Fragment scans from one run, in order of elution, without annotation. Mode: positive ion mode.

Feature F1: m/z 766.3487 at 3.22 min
102.0550 13
104.0516 15
110.0735 41
120.0822 26
129.1014 100
136.0770 27
159.0948 17
160.0911 14
167.0817 14
193.0973 16
226.1495 16
235.1240 15
240.1366 22
285.1230 20
306.1560 17
314.1366 14
326.1334 14
327.1678 14
334.1423 15
375.1645 15
449.7771 14
489.3019 14

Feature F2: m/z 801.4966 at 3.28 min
120.0807 66
129.1032 97
159.1001 53
229.1305 40
270.1540 46
308.1666 42
399.2266 69
413.2114 61
470.7337 72
471.2227 63
526.3109 43
536.2394 47
537.2594 44
703.9805 42
707.8365 41
726.3912 46
726.7888 55
760.6595 46
769.6558 42
788.9671 56
789.4484 46
799.5125 100

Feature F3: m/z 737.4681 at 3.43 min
103.0555 18
110.0709 31
112.0863 18
120.0816 100
129.1041 85
136.0752 17
143.1208 18
159.0932 25
171.1146 25
186.0873 16
198.1239 17
226.1161 21
229.0798 17
264.1263 17
265.1298 21
313.1525 19
315.1902 19
328.1807 19
340.1700 19
445.2135 17
543.2919 16
689.3557 23

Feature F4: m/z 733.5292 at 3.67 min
110.0727 86
120.0816 79
129.1037 100
130.0633 20
136.0843 23
153.0981 21
159.0927 58
160.0789 16
186.1229 20
195.0914 26
229.1353 19
240.0978 19
249.1646 20
258.1532 17
266.1641 19
267.1751 16
280.1440 16
286.1356 19
298.1137 16
328.1522 26
445.1997 18
453.2455 18

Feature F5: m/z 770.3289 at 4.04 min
101.0739 17
102.0544 16
104.0552 20
110.0727 91
120.0821 80
129.1025 100
132.0821 17
136.0757 43
143.1153 15
159.0947 41
176.1240 15
213.0899 15
215.1369 15
225.0990 24
226.1217 17
292.1652 14
325.1910 17
339.1775 18
440.2407 15
583.3026 15
637.3353 14
725.3812 16

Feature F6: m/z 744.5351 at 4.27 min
110.0720 50
111.0824 14
120.0821 100
129.1028 90
132.0822 14
136.0772 56
143.1210 14
159.0929 24
183.1475 15
200.1374 18
209.0961 16
217.0930 14
227.1185 15
230.0900 13
231.1242 17
243.1354 18
263.0900 14
325.1843 14
365.2032 13
411.2361 13
452.2721 14
495.9364 13

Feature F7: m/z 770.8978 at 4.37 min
110.0718 38
120.0819 100
129.1050 60
136.0747 41
159.0914 24
201.1228 22
243.1332 24
420.2247 19
477.7625 19
670.3644 18
677.8572 19
686.6531 17
705.6242 20
722.3793 20
742.3832 24
746.6370 17
750.4131 18
752.3919 17
753.4003 21
761.8534 17
764.4176 20

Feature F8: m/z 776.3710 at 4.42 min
110.0724 89
120.0816 100
129.1033 91
130.0690 44
132.0816 17
136.0768 35
141.0994 17
159.0915 34
197.1305 22
201.1250 17
211.1241 22
213.0910 19
217.0889 17
225.1105 19
226.1245 27
231.1125 17
235.1189 22
254.1296 18
311.1575 18
316.1140 19
326.1691 18
601.3275 17

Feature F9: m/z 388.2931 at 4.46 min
85.0312 10
108.0425 5
125.0695 6
144.1003 9
145.0807 4
156.0142 6
162.1143 4
192.1884 4
209.1873 8
215.0897 13
229.1103 100
230.1175 32
231.1236 23
232.1260 13
245.0983 5
293.0636 12
294.0794 5
311.0699 4
311.2289 31
320.1499 8
329.2198 10
386.1259 46

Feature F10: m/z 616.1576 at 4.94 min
498.1533 11
499.1508 4
544.1457 2
555.1635 7
557.1629 100
558.0316 2
558.1641 35
559.1642 7
560.1744 2
614.1837 15

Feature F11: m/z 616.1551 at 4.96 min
498.1548 7
499.1473 5
540.0068 2
543.1475 3
555.1660 10
556.1714 3
557.1619 100
558.1654 45
559.1649 8
614.1731 19

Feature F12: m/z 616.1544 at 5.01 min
498.1489 9
499.1500 2
543.1412 3
544.1431 2
555.1652 6
556.1708 2
557.1614 100
558.1663 37
559.1689 6
614.1791 12

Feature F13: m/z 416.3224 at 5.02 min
85.0343 31
107.0925 60
119.0898 57
129.0791 39
144.1077 57
237.2183 42
247.8991 45
339.2537 100
340.2581 76

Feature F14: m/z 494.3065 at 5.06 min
86.0968 3
104.1093 24
125.0029 8
155.0124 3
166.0635 4
181.0430 4
184.0731 100
185.0800 7
258.1174 7
281.2447 2
311.2573 7
413.7811 4
417.2583 3
476.3157 13
477.3234 5

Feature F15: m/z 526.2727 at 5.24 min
91.0547 3
98.9822 6
104.1070 4
105.0707 3
107.0833 6
115.0552 3
119.0875 4
128.0597 3
143.0849 4
184.0759 6
185.0799 4
293.2251 3
311.2401 4
354.2799 28
355.2817 5
356.2804 3
385.2730 100
386.2754 25
387.2781 6
481.2386 3
522.3361 3
523.3444 3

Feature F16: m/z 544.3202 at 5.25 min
104.1080 37
125.0010 19
184.0757 100
185.0789 5
258.1111 5
361.2750 2
483.2464 11
484.2482 3
526.3284 12
527.3269 3

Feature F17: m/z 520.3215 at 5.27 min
104.1075 21
125.0016 13
184.0748 100
185.0766 5
258.1131 6
337.2787 5
338.2833 3
502.3247 23
503.3321 7

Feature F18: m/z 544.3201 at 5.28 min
104.1095 34
125.0012 16
166.0653 2
184.0750 100
185.0774 8
186.0754 3
258.1130 7
361.2801 2
483.2472 9
484.2615 3
526.3284 20
527.3264 7
528.3312 2

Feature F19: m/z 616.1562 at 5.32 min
498.1471 13
499.1481 3
543.1586 2
555.1603 11
556.1754 5
557.1642 100
558.1650 33
559.1653 6
572.1468 3
614.1839 12

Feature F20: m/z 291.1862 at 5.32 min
217.1291 5
233.1542 40
249.1853 100
250.1884 34
288.2905 5

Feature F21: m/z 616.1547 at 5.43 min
104.1082 3
247.9473 2
349.3726 3
367.1638 3
419.2502 2
497.1565 3
498.1431 17
499.1608 4
543.1480 6
555.1610 12
556.1768 4
557.1609 100
558.1609 44
559.1624 7
572.1546 4
614.1861 22

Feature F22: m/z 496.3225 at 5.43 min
104.1085 27
125.0013 11
184.0762 100
185.0779 5
258.1106 4
313.2747 9
314.2774 2
478.3283 12
479.3300 4

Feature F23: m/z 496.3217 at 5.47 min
104.1081 38
125.0009 17
166.0641 2
184.0746 100
185.0786 5
258.1104 9
313.2749 15
314.2774 4
419.2543 3
478.3277 24
479.3319 9

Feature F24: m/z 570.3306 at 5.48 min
91.0588 3
104.1077 17
125.0011 15
143.0793 3
184.0742 100
185.0794 6
385.2739 15
386.2808 8
387.2825 6
483.1786 3
509.2693 5
552.3352 4
553.3321 3
568.3237 3

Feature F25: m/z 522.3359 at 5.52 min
86.0946 4
104.1077 3
125.0007 11
184.0748 100
185.0773 10
186.0768 2
339.2927 3
505.3591 2

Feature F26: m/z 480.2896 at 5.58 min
104.1082 17
136.1224 5
184.0770 33
265.2574 7
308.2955 20
309.2830 7
310.3055 5
339.2908 100
340.2910 40
341.2967 14

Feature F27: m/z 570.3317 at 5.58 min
98.9887 3
104.1083 16
119.0871 4
124.9979 11
131.0973 6
184.0747 100
185.0748 10
211.1481 3
258.0997 5
365.1814 4
385.2725 10
386.2874 3
387.2888 3
389.3149 4
552.3369 7
568.3170 3

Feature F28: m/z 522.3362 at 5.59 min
104.1085 29
125.0016 14
184.0760 100
185.0763 6
258.1109 6
339.2895 10
340.2940 3
504.3419 15
505.3493 3

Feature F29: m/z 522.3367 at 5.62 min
104.1081 37
125.0016 14
184.0749 100
185.0773 7
186.0788 2
258.1087 8
339.2903 16
340.2922 3
445.2707 4
504.3419 22
505.3497 12

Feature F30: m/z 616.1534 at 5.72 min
336.2027 4
383.2584 4
499.1327 3
540.0248 5
543.1476 3
555.1732 8
556.1553 7
557.1600 100
558.1648 40
559.1786 5
573.1465 3
601.1745 3
613.7906 3
614.1806 16

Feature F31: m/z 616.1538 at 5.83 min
230.0268 9
477.9751 8
498.1512 13
499.1515 11
555.1575 10
557.1611 100
558.1602 34
559.1677 13
588.1524 9
614.1870 22

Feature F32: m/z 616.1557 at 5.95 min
229.1287 8
498.1397 7
543.1480 8
555.1901 7
557.1611 100
558.1613 31
614.1761 23

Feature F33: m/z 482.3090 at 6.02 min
267.2652 2
310.3094 26
311.3187 4
341.3035 100
342.3034 26
343.3110 3

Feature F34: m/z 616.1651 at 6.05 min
323.1569 5
339.1532 3
555.1600 7
556.1562 8
557.1605 46
558.1599 22
614.1823 4
616.1728 100

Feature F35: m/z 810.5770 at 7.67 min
86.0947 5
125.0005 14
184.0751 100
185.0760 12

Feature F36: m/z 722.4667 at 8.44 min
307.1058 3
327.0773 8
363.1717 4
383.1418 12
384.1453 5
439.1989 31
440.1993 17
494.6782 2
495.2629 100
496.2680 31
497.2789 5
551.3245 88
552.3303 29
553.3290 5
591.3787 2
607.3855 49
608.3892 17
609.3971 3
663.4459 12
664.4556 3
685.4290 13

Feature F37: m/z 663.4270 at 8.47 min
264.2802 9
327.0753 9
380.2306 8
383.1353 24
409.2675 13
439.2053 35
440.2034 23
467.2953 9
468.3110 8
495.2643 100
496.2677 29
506.3239 9
524.8521 7
551.3262 36
552.3257 16
563.3887 12
607.3934 14
621.4172 11
658.7731 7
659.1003 7
659.7812 7
660.4664 8

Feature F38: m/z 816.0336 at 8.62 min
117.0955 34
184.0735 100
186.1120 19
243.2054 17
244.1607 36
265.1942 17
273.1967 41
293.2209 18
389.2489 46
506.3320 21
533.4226 19
569.3536 22
621.4205 29
661.7316 18
679.4719 24
753.1582 19
774.2626 18
812.6154 39
813.2513 33
813.5683 30
814.0502 22
814.2071 25

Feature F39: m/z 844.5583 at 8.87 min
175.1493 29
215.1376 30
244.1521 30
247.8314 33
273.1926 29
336.2168 40
389.2548 58
447.2968 59
484.9864 36
509.9948 31
542.3658 34
548.3503 39
563.3940 32
737.5038 39
802.0774 33
807.5389 33
822.9188 56
840.7698 32
842.0599 56
842.2468 53
842.5989 100
842.9103 93

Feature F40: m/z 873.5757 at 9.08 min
117.0893 48
186.1271 30
244.1645 100
273.1878 56
277.2140 39
302.2139 47
331.2250 44
360.2456 44
389.2608 45
390.2476 52
447.2889 54
521.2858 29
561.3652 32
563.3868 46
564.3891 30
575.5079 33
621.4219 45
737.5053 30
738.5001 30
742.4940 30
871.1291 32
871.6210 62

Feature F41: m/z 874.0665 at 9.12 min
157.1080 40
206.1417 44
244.1618 48
253.1683 40
331.2257 83
389.2720 62
447.2917 46
505.3297 47
563.3751 47
617.5064 49
628.8642 41
679.4623 41
791.2626 55
796.5254 44
815.1824 49
817.5867 44
840.5483 53
843.9309 51
870.7390 67
871.6384 59
872.1323 100
872.2641 64

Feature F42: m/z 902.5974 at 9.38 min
117.0950 46
157.1060 63
273.1790 56
339.1538 38
389.2440 57
447.2949 62
550.4816 41
563.3762 52
575.4971 45
576.4966 37
617.5164 47
622.4091 41
679.4670 82
681.4800 42
795.5505 53
897.2582 42
897.7482 37
899.6143 95
899.9580 81
900.1527 65
900.2919 100
900.6417 96

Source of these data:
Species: Mus musculus
Acquired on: micrOTOF-Q II
Preparation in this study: Heart tissue extracted into aqueous and organic phases; analysed by LC-MS on a micrOTOF-Q II.
This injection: extract: aqueous; material: heart tissue; treatment: infected with Trypanosoma cruzi; strain: C3H/HeJ
Title: Determinants of Chagas disease progression
Tags: Chagas disease, Trypanosoma cruzi, heart, cardiac, GNPS, mouse
